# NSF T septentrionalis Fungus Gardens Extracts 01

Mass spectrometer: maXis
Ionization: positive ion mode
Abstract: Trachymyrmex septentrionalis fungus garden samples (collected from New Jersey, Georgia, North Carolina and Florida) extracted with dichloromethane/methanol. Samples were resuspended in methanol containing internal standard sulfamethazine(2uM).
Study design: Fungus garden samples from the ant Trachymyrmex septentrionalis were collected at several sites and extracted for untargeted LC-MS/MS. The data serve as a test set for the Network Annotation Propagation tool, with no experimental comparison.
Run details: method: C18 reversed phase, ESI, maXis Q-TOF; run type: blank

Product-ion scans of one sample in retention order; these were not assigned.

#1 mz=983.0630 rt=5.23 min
m/z	Int.
922.0142	100
923.0146	16
683.1210	11
923.2936	10
921.8500	9
522.5177	9
720.7070	9
620.9479	8
824.6595	7
836.1021	7
583.9372	7
533.0002	7
666.9229	7
799.9850	7
701.0359	7
784.9833	6
820.0761	6
839.1666	6
851.0222	6
911.9506	6
575.6667	6
892.9965	6
311.1448	5
801.0871	5
788.7116	5
622.5903	5
844.0056	5
325.0948	5

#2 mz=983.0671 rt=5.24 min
m/z	Int.
922.0082	100
923.0133	27
443.8367	18
596.9671	17
943.9681	15
822.9193	14
880.2005	14
648.0172	14
685.4212	13
771.9773	12
320.9100	12
473.7131	12
477.3555	11
837.9602	11
887.4565	10
801.1522	10
789.9907	10
815.9659	10
414.7757	9
921.9346	9
729.7489	8
922.9314	8
512.0130	8
633.8555	8
464.0544	8
673.5103	8
382.9958	7
861.8765	7

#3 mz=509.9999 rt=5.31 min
m/z	Int.
395.4785	100
433.4793	63
460.4376	46
395.9762	44
302.9619	37
480.4803	37
377.9849	33
270.9456	30
433.0682	29
266.0396	28
315.1916	28
388.9529	28
495.4452	28
496.8092	28
507.2433	27
366.8430	27
232.9282	26
473.0635	25
224.9890	25
424.4792	25
365.1143	24
442.4684	24
330.9775	24
233.9404	23
424.8075	22
269.8925	21
476.9608	21
370.9679	21

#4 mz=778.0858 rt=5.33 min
m/z	Int.
693.9923	100
694.9948	13
561.9664	12
411.1644	12
686.5375	12
695.9971	11
545.7130	10
638.6936	9
339.2903	9
460.7032	9
527.8399	9
619.3419	9
642.0269	9
264.9572	9
393.1852	8
502.9274	8
451.1640	8
519.0232	7
508.9453	7
581.0598	7
224.9531	7
351.0292	7
257.0314	7
477.8999	6
485.8188	6
307.8822	6
585.9000	6
575.5723	6

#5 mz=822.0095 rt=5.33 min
m/z	Int.
822.0187	100
684.9812	30
571.8362	20
257.9952	18
526.7787	16
547.7050	16
718.8500	16
475.7477	15
626.7750	15
744.0792	14
606.9390	14
602.9996	13
820.0907	13
571.3049	13
702.6274	13
620.0637	13
738.0106	12
563.0742	12
626.0448	12
486.8356	12
713.9449	12
459.0461	12
667.9429	11
676.6690	11
693.9430	11
329.1944	11
717.9868	10
673.9259	10

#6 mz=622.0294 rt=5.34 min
m/z	Int.
326.9564	100
214.9265	96
323.1971	85
546.9640	77
386.9777	76
454.8992	66
479.0377	64
367.0429	62
458.1885	62
359.9927	61
388.9743	61
389.2186	61
457.1750	61
269.9270	60
471.7914	59
477.9777	55
514.0071	51
524.1590	51
405.8664	49
313.1797	48
500.8927	48
454.8734	45
540.0059	45
371.2124	41
393.9655	35
505.0124	34
480.1517	25

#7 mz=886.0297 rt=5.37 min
m/z	Int.
843.9778	100
844.9922	23
845.0272	22
600.0477	17
698.6325	17
556.7117	15
408.9921	15
680.6033	15
792.1606	14
537.1968	13
338.9482	12
442.8860	12
258.1368	12
685.9435	12
560.6920	11
684.9777	11
707.0847	11
419.0538	10
748.2370	10
662.5955	10
491.9497	9
653.7172	9
705.9376	9
549.6829	9
570.9702	9
845.9977	8
744.0278	8
744.9380	7

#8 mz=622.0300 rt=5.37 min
m/z	Int.
622.0305	100
507.3743	16
567.0056	13
540.0145	12
282.9367	11
314.9464	11
380.0259	10
558.0308	9
469.9655	9
475.1003	8
517.0112	8
386.8255	8
618.5090	7
274.1717	7
500.8217	7
364.1499	7
282.8470	6
437.8493	6
559.0126	6
470.9537	6
545.0914	6
203.0339	6
476.8613	6
412.2114	6
477.9926	6
567.8401	6
373.9683	5
498.9476	4

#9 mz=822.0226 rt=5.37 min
m/z	Int.
822.0148	100
427.1703	23
655.8231	23
443.0406	18
788.1420	18
535.8602	17
662.5573	17
375.7785	15
421.5188	15
689.9904	15
759.0096	14
370.2606	14
209.0563	13
556.1632	13
353.0299	13
482.9252	12
538.8179	12
504.1221	12
775.0153	12
508.8023	11
544.2503	11
384.9451	10
569.7807	10
586.6985	10
616.9388	10
771.0778	9
465.0844	9
420.8485	9

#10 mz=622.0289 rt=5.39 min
m/z	Int.
622.0273	100
540.0091	27
425.0344	11
319.0215	11
377.1440	11
305.2450	10
558.0212	9
202.1090	9
360.9717	9
454.9529	9
201.0027	9
388.9562	8
520.8867	8
398.9773	7
520.6716	7
542.9531	7
447.8640	7
328.8953	7
478.8724	6
360.7126	6
239.0086	6
336.9565	6
370.8858	6
461.1444	6
283.0151	5
532.9824	5
273.0572	5
469.1695	5

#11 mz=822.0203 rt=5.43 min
m/z	Int.
822.0160	100
693.9495	22
581.9338	16
399.0454	16
637.8938	16
802.9991	14
545.3005	13
624.8404	13
486.7637	13
261.0002	12
586.5408	12
328.9414	11
509.3244	11
675.8321	11
634.9100	11
220.9855	11
453.0358	10
730.9819	10
368.8471	9
768.9968	9
623.8261	9
456.8801	9
602.0719	9
462.8687	9
696.7768	8
254.9623	8
523.0983	8
655.8983	8

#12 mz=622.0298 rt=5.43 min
m/z	Int.
622.0285	100
435.4589	16
540.0078	16
393.8287	14
522.3469	14
448.8880	12
324.9607	11
478.0130	11
456.0092	10
354.9958	9
340.8277	9
475.9974	9
555.9968	8
327.1344	8
393.9642	8
535.0443	8
506.7765	7
424.9886	7
413.9684	6
597.0589	6
359.1945	5
442.0723	5
449.5289	3

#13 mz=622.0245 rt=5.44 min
m/z	Int.
622.0261	100
540.0065	22
394.7739	16
450.1993	16
290.9412	15
292.9206	15
472.9825	15
485.9365	15
265.0085	14
412.0177	14
495.9989	13
458.9401	13
466.8247	13
315.0057	12
320.8597	12
467.0540	12
477.9748	12
396.9810	12
191.0043	11
376.8950	10
222.0109	10
351.9881	10
208.9702	9
534.8027	9
519.9970	9
291.9331	9
432.8275	7
461.9127	7

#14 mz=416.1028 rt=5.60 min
m/z	Int.
416.1001	100
398.0919	46
316.0876	30
276.0898	20
298.0727	20
335.0946	19
258.0722	17
258.9116	17
361.0987	15
336.1098	14
326.0637	13
388.0747	13
379.0847	13
334.0985	12
404.9203	12
229.9999	11
298.8649	11
378.0800	10
399.0868	10
323.1863	9
261.1763	9
256.8212	9
297.9241	9
328.0792	9
312.9299	8
344.9698	8
339.1367	7
363.0182	6

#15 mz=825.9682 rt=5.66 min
m/z	Int.
825.9656	100
634.7558	5
822.0109	4
620.7126	4
467.9315	3
426.8807	3
478.7158	3
595.2242	3
672.6644	3
448.7903	3
613.0074	3
222.9308	3
518.9261	3
823.0280	3
720.8304	3
527.4469	3
535.0585	3
248.9650	3
718.9766	3
609.4821	3
567.0372	2
738.9980	2
790.3204	2
694.9602	2
677.9799	2
460.0765	2
696.9357	2
691.8400	2

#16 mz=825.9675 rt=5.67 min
m/z	Int.
825.9683	100
397.8167	5
823.0371	5
433.0429	4
385.0044	4
674.9711	4
698.9814	4
684.9659	4
464.7467	4
592.8512	4
615.9893	4
274.9880	4
821.9731	3
608.9690	3
746.8381	3
707.4818	3
324.9023	3
654.8894	3
411.9607	3
823.0006	3
731.9785	3
602.8478	3
345.1070	3
407.0040	3
628.8058	3
697.1174	3
413.2631	2
709.2740	2

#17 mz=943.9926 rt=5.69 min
m/z	Int.
943.9987	100
424.9702	11
422.3413	10
480.4836	10
814.9611	7
725.7305	7
886.9895	6
768.8021	6
923.0903	6
828.0340	6
693.0762	6
526.5825	6
922.0065	6
706.1372	5
436.0115	5
853.8211	5
826.2768	5
902.0110	5
904.0519	5
649.2556	5
709.8238	5
635.7734	5
811.2300	5
650.9103	5
904.0242	5
873.1249	4
734.0216	4
790.0842	4

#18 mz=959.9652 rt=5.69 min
m/z	Int.
957.9851	100
771.9846	14
375.9416	12
653.0367	10
528.9836	10
199.0636	10
299.1041	10
236.9603	9
592.7791	9
728.9335	9
815.0240	9
677.9905	8
937.5972	8
458.7471	8
902.1050	8
930.7108	8
378.8955	7
239.7760	7
870.1207	7
902.0660	7
921.9997	7
702.8987	7
756.7540	7
714.7676	7
739.7262	6
760.9230	6
855.8002	6
731.6743	6

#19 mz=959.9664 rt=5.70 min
m/z	Int.
957.9949	100
837.1433	10
576.0240	10
761.3661	10
480.4853	9
693.8896	9
806.7393	9
389.1204	8
456.5594	8
887.0189	8
512.7456	7
888.0140	7
650.0210	7
712.8762	7
940.7308	7
713.9620	7
330.7988	6
702.9857	6
701.4123	6
957.9259	6
719.3770	6
789.9664	6
683.1042	5
324.9723	5
944.9847	5
826.7963	5
939.0321	5
380.2611	5

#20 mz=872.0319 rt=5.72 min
m/z	Int.
829.9735	100
346.9505	18
872.0381	16
830.9799	15
716.7064	14
267.0003	14
265.0666	13
601.8531	13
244.8283	12
607.7193	12
671.0551	11
298.9242	11
587.8122	11
299.9586	11
870.1608	11
789.0279	10
689.7175	10
539.1747	10
474.7805	9
616.9096	9
741.8506	9
751.0111	9
572.2231	9
847.9880	9
741.8269	8
583.1930	7
492.6514	7
643.0519	6

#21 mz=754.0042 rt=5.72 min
m/z	Int.
711.9576	100
713.9614	23
712.9536	15
714.9721	7
597.9583	6
562.9965	6
579.9513	5
323.1038	5
622.3798	5
309.2031	5
628.9782	5
619.7258	5
486.8521	4
542.9008	4
598.5759	4
425.0363	4
398.9232	4
561.9178	3
673.9863	3
664.9912	3
714.0978	3
526.7135	3
663.7291	3

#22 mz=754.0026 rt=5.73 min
m/z	Int.
711.9547	100
713.9535	36
712.9612	12
714.0199	7
714.9448	6
401.8399	6
606.1768	5
579.9234	5
697.3444	5
229.1450	4
599.9882	4
539.9088	4
248.8664	4
657.9211	4
553.8373	4
253.9501	4
579.9509	4
534.8129	4
373.9163	3
593.0612	3
243.9007	3
486.9160	3
579.0087	3

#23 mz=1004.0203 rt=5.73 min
m/z	Int.
943.9923	100
945.0047	36
897.0177	20
485.9850	18
514.8583	17
604.9214	16
945.2249	16
266.1170	15
945.8808	14
475.9299	14
659.8132	14
507.5128	13
732.4709	12
517.0372	12
219.1080	11
902.7163	11
943.0956	11
1004.0278	11
906.0851	10
909.0383	10
626.9402	10
899.9609	10
409.2153	10
813.4948	10
684.7288	9
818.9611	9
358.2380	9
374.8542	9

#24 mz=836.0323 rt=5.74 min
m/z	Int.
807.9991	100
836.0363	58
675.9829	17
490.8182	13
671.4149	13
640.8444	13
809.0004	12
710.9994	11
725.7861	11
570.9534	11
287.1117	10
354.9464	10
355.2190	9
528.8779	9
808.0855	9
220.0258	8
415.0504	8
579.0553	8
734.9641	8
198.9176	8
513.8130	8
678.9437	8
769.0425	8
788.1467	8
497.2667	8
584.7912	7
632.0151	7
686.6868	7

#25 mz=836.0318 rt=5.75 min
m/z	Int.
807.9957	100
836.0283	64
809.0062	14
518.1075	10
288.9846	10
807.9144	9
336.0878	8
808.1041	8
675.9916	8
780.9821	8
569.8405	7
779.3129	7
749.0846	7
569.0246	7
699.4038	6
402.0635	6
717.1089	6
621.6298	6
471.0483	6
624.9880	6
532.7004	5
556.8770	5
716.6322	5
813.2552	5
393.0127	5
450.6579	5
470.9184	4
694.1238	4

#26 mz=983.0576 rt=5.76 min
m/z	Int.
922.0143	100
923.0037	35
922.1326	10
429.0245	9
632.0396	8
784.5945	8
944.9733	8
297.2080	8
927.9882	8
341.1223	8
261.1821	8
781.9764	7
848.9933	7
979.9687	7
746.9850	7
840.7393	7
820.9672	7
657.1633	7
864.0436	7
750.8478	7
809.0370	6
362.8107	6
530.5499	6
696.5850	6
808.7812	6
800.8901	6
883.1121	6
923.4504	6

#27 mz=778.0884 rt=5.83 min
m/z	Int.
693.9964	100
694.9883	24
282.0369	14
431.4633	12
413.1656	11
630.8256	11
485.9753	10
416.6935	10
773.4282	10
233.1239	10
598.8578	10
735.9703	9
510.9363	9
561.9610	8
272.9374	8
429.8502	8
569.0175	8
610.8922	8
736.0596	7
643.0166	7
736.0237	7
646.9836	7
700.9999	7
335.9343	7
638.8679	7
680.6802	7
566.9011	6
590.0828	6

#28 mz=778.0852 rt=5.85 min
m/z	Int.
693.9897	100
694.9904	20
599.8870	11
747.9351	11
429.9362	10
597.0409	9
558.7233	9
300.9513	8
760.0374	7
259.1508	7
601.0781	7
457.1325	7
604.9468	7
551.5001	6
659.0945	6
290.9135	6
627.0957	6
605.2532	5
581.9714	5
562.9669	5
378.8213	5
673.2281	5
470.8053	4
513.0007	4
496.9090	4
416.7961	4
551.3521	4
460.9420	3

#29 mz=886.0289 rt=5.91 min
m/z	Int.
843.9847	100
552.0177	19
402.0525	19
714.7146	16
696.9816	16
598.5828	16
418.4970	15
661.2479	15
719.2907	14
590.0504	14
827.8383	14
367.2423	14
793.0366	14
381.0961	13
660.8243	13
720.0072	13
456.8943	13
618.7993	13
734.2379	13
849.5393	13
439.0083	12
628.7832	12
565.1228	12
820.8367	12
762.0889	12
660.9395	12
686.9972	12
275.1602	11

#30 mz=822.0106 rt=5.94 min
m/z	Int.
822.0160	100
300.9259	16
514.9796	14
226.9992	13
710.9977	13
648.8091	11
499.0807	11
619.1216	11
262.8410	10
550.7639	10
475.0193	10
650.8056	9
570.8019	8
657.9205	8
676.1862	8
809.0251	8
494.8375	8
504.9226	8
571.8442	8
703.0493	8
724.0152	8
374.0180	8
804.3908	8
694.9699	8
674.7426	7
699.9924	7
716.6846	7
638.9598	7

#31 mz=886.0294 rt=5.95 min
m/z	Int.
843.9829	100
570.0130	13
691.9855	13
381.0984	12
360.9908	12
807.0084	12
845.0027	12
599.4128	11
709.9841	11
261.0132	11
720.7764	11
777.8997	11
499.2673	10
547.8107	10
506.8383	10
728.8689	10
343.1342	9
690.1786	9
566.5782	9
344.1412	8
509.0044	8
334.9005	8
450.9524	8
308.7581	7
325.0667	7
502.9119	7
559.3997	7
627.9658	7

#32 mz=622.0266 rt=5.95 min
m/z	Int.
622.0276	100
365.0470	18
540.0101	18
274.9305	16
386.9812	12
558.9786	11
557.9932	11
382.9007	11
567.0054	10
391.0351	10
393.2925	8
448.9942	8
376.7187	8
447.1168	8
327.0306	8
477.9829	7
575.0106	6
514.8601	5
543.1597	5
501.0172	4

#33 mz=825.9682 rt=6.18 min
m/z	Int.
825.9634	100
822.0070	12
328.9733	7
824.0314	6
421.0428	5
693.9412	5
372.7817	5
406.7571	4
372.0649	4
574.7463	4
730.5215	4
629.0424	4
646.6584	4
614.9199	3
486.9782	3
822.9995	3
459.1188	3
538.9255	3
604.8792	3
712.0174	3
548.2031	2
656.7086	2
653.0272	2
783.9209	2
748.9835	2
337.0613	2
684.9750	2
440.8869	2

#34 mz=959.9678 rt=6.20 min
m/z	Int.
957.9930	100
959.9814	21
213.1053	11
525.1222	10
598.6705	10
861.1168	10
875.0110	10
337.0748	9
574.1317	8
739.0679	8
866.9111	7
682.8539	7
767.9818	7
645.0820	6
920.0469	6
898.9432	6
613.0516	5
782.9169	5
847.3664	5
917.9226	5
573.0338	5
675.9125	5
822.6722	5
868.7977	5
907.0038	4
782.5599	4
857.9572	4
696.7062	4

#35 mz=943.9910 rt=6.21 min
m/z	Int.
943.9803	100
368.9634	10
547.8504	9
313.7111	8
297.0064	8
825.8817	8
902.0267	7
870.4249	7
645.8871	7
288.7992	7
296.9767	7
647.0829	7
674.8526	7
535.3247	6
493.0424	6
761.7797	6
855.5814	6
649.1431	6
750.8697	6
692.7326	6
610.1017	6
649.7115	6
668.8619	6
726.8788	6
796.8465	6
903.4238	6
673.0818	5
693.7024	5

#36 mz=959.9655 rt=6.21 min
m/z	Int.
957.9986	100
741.0253	16
531.3425	10
619.6987	10
772.9369	10
693.2688	9
474.9828	9
909.0479	8
788.3090	8
729.0221	8
696.8474	8
762.9633	7
929.6516	7
192.9295	7
366.2128	7
885.0461	6
646.9424	6
791.0242	6
906.4720	6
699.1895	6
658.1507	6
694.6229	6
504.8169	6
735.8643	5
506.9510	5
806.9755	5
674.1419	5
788.7150	5

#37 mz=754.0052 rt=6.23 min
m/z	Int.
711.9584	100
713.9465	37
712.9705	12
714.9495	10
593.3620	5
452.8867	5
285.1541	5
500.9063	5
714.0329	5
601.7042	4
660.7660	4
357.0724	4
399.9314	4
340.8020	3
338.1037	3
542.9699	3
677.3732	3
263.8910	3
566.7654	3

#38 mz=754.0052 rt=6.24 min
m/z	Int.
711.9542	100
713.9592	38
712.9552	20
713.0179	7
461.8585	6
708.0174	6
685.0840	6
375.9164	5
534.9443	5
559.9247	5
578.0592	5
277.1916	5
430.9721	5
714.9612	5
596.3810	5
675.1967	5
587.1661	5
524.8083	4
264.0928	4
348.9690	4
433.1849	4
542.6934	4
236.9593	4
526.9097	4
425.7468	4
357.1339	4
427.9337	4
348.8269	4

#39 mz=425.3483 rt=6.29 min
m/z	Int.
425.3539	100
366.2978	97
365.3115	36
387.2220	20
337.2084	18
409.3409	17
367.3380	17
408.3461	16
412.9932	16
345.1562	16
368.3039	15
367.2929	14
371.8794	14
322.2024	13
288.9402	12
407.3270	12
408.3112	11
344.2383	11
323.3039	10
232.8699	9
369.1866	7
344.9495	7
233.8560	6
235.9526	6
355.3955	5

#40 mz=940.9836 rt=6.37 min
m/z	Int.
789.9989	100
859.0078	91
650.7552	90
590.8015	88
240.8605	83
807.0666	83
831.0182	82
481.4716	80
590.9001	79
636.5466	72
806.9716	70
590.6250	69
899.1616	68
400.0145	67
516.9387	66
500.4912	64
854.7675	62
544.7587	61
902.0481	60
670.6402	59
762.7319	57
505.1983	55
599.9686	55
425.4747	54
496.7695	53
889.5677	51
883.6763	50
233.1120	48

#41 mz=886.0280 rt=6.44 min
m/z	Int.
843.9882	100
844.9808	20
740.9286	15
596.5599	15
644.2773	15
844.0525	14
683.0371	13
461.1308	13
809.8494	13
479.8712	11
413.2615	11
735.7232	11
732.8107	10
632.0296	9
727.0135	9
738.0272	9
690.8773	9
479.0235	9
826.9979	9
563.4921	8
855.9922	8
636.9020	8
822.0173	7
568.8500	7
639.9293	7
764.7031	7
554.5358	7
405.8747	7

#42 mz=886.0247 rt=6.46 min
m/z	Int.
843.9781	100
844.9914	34
844.0554	26
307.0024	16
694.9880	16
817.0265	16
337.1117	16
509.0308	15
686.5601	15
325.2734	14
521.1756	14
357.2457	14
632.8099	14
657.5865	14
803.0380	13
269.1060	13
736.7549	12
743.1491	12
585.0181	12
702.9208	12
591.7167	11
866.0631	11
466.8412	11
616.3544	11
584.7422	11
306.7639	11
427.8521	10
556.5848	10

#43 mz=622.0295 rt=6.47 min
m/z	Int.
622.0289	100
558.0083	13
306.9638	11
270.2535	10
428.9747	9
362.7310	9
475.9867	8
458.0509	7
353.9431	7
427.8803	7
261.0965	6
264.9468	6
619.3922	6
452.8582	6
262.9063	6
357.2005	5
619.2923	5
482.7539	5
515.0452	5
545.0830	5
618.6038	5
570.7909	5
540.4977	5
463.0241	4
477.9768	4
543.1796	4
533.3495	4
358.9216	3

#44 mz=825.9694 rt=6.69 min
m/z	Int.
825.9691	100
822.0063	7
574.0557	6
539.2588	5
683.3551	4
213.0074	4
517.1046	4
693.9594	4
761.9839	4
558.7405	4
783.9040	4
411.2095	4
500.6992	4
545.7679	4
686.7032	4
581.9173	4
676.9835	4
493.0317	3
637.0312	3
312.9113	3
638.6509	3
576.5048	3
633.9136	3
344.9751	3
485.0148	3
823.4221	3
315.1860	3
744.9630	3

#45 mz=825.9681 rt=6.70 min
m/z	Int.
825.9682	100
822.0057	7
823.0442	7
490.6535	6
281.9069	5
640.1001	4
688.2583	4
581.9492	4
691.0337	4
766.9996	4
525.1073	3
824.0250	3
693.9283	3
695.9189	3
714.7744	3
672.0126	3
620.9728	3
802.4005	3
650.5369	3
704.9448	3
246.9031	2
554.9026	2
748.5841	2
617.0085	2
671.2700	2
693.9841	2
479.9701	2
540.1937	2

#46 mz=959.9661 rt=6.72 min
m/z	Int.
957.9922	100
309.9226	16
631.5549	15
492.8706	12
640.7616	11
249.0124	11
611.1185	10
893.0488	10
750.5950	10
883.9542	10
830.0193	10
851.0049	10
314.0562	10
858.8864	10
698.0343	9
787.0968	9
451.2178	8
596.6895	8
768.6425	8
781.3674	8
953.4783	8
584.8897	8
630.0001	7
901.0297	7
957.7099	7
661.1164	7
712.6078	7
836.4818	6

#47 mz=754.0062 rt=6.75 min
m/z	Int.
711.9547	100
713.9424	36
712.9531	32
579.9479	13
298.9016	8
637.3785	7
580.8436	6
559.9299	6
564.5082	6
322.9445	5
648.9404	5
562.3245	5
388.8381	5
509.6713	5
511.0789	5
712.3129	5
697.1049	5
490.2185	5
709.1013	5
622.4800	5
591.0112	5
716.1700	5
507.1384	4
496.0282	4
708.0241	4
487.9410	4
668.9729	4
606.9913	4

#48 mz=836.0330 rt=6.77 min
m/z	Int.
808.0018	100
836.0280	39
186.1214	8
809.0219	8
283.0561	8
323.1079	8
705.0078	8
472.2811	7
810.0245	7
675.9667	7
563.5671	7
808.0909	6
265.2852	6
456.7667	6
455.1852	6
472.7106	6
648.6560	6
466.7928	6
610.9773	6
678.7643	5
800.3482	5
690.0129	5
606.0710	5
381.0332	5
584.9993	5
756.3557	5
612.9222	5
743.4408	4

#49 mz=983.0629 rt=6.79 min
m/z	Int.
922.0039	100
563.7279	15
526.5010	14
517.2907	12
820.3818	12
863.1689	11
571.2211	11
204.9211	10
875.0096	10
668.7862	10
266.9637	9
315.1848	9
834.8927	9
396.7296	9
868.7480	9
333.1146	9
518.9171	8
762.1629	8
435.2399	8
337.1065	8
636.0700	8
753.0315	8
579.0341	8
716.8679	8
696.7390	8
486.2708	7
763.2454	7
604.9150	7

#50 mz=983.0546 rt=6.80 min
m/z	Int.
922.0059	100
629.7906	15
847.0300	14
922.9926	13
655.9108	13
745.0516	13
262.9613	12
545.9537	12
690.2980	12
436.9487	11
845.0408	11
798.9996	11
923.0491	11
525.7863	10
764.6693	10
830.0422	10
281.0466	10
717.6705	10
287.9664	9
511.0059	9
941.0263	9
841.3993	9
919.3872	9
707.3109	9
249.0324	8
943.9696	8
562.8859	8
828.9325	8

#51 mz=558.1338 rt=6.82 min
m/z	Int.
359.0299	100
299.0671	52
223.0618	42
360.0215	41
300.0645	35
225.0399	31
227.0206	29
227.0387	25
225.9558	19
285.0037	18
321.0082	18
357.0441	17
419.9993	17
468.1536	17
485.8556	16
302.1433	15
356.0625	15
224.0725	15
355.0649	15
374.6907	14
287.0226	14
319.1912	14
361.0344	14
342.0133	14
265.1974	13
285.0266	13
336.1129	13
286.0103	13
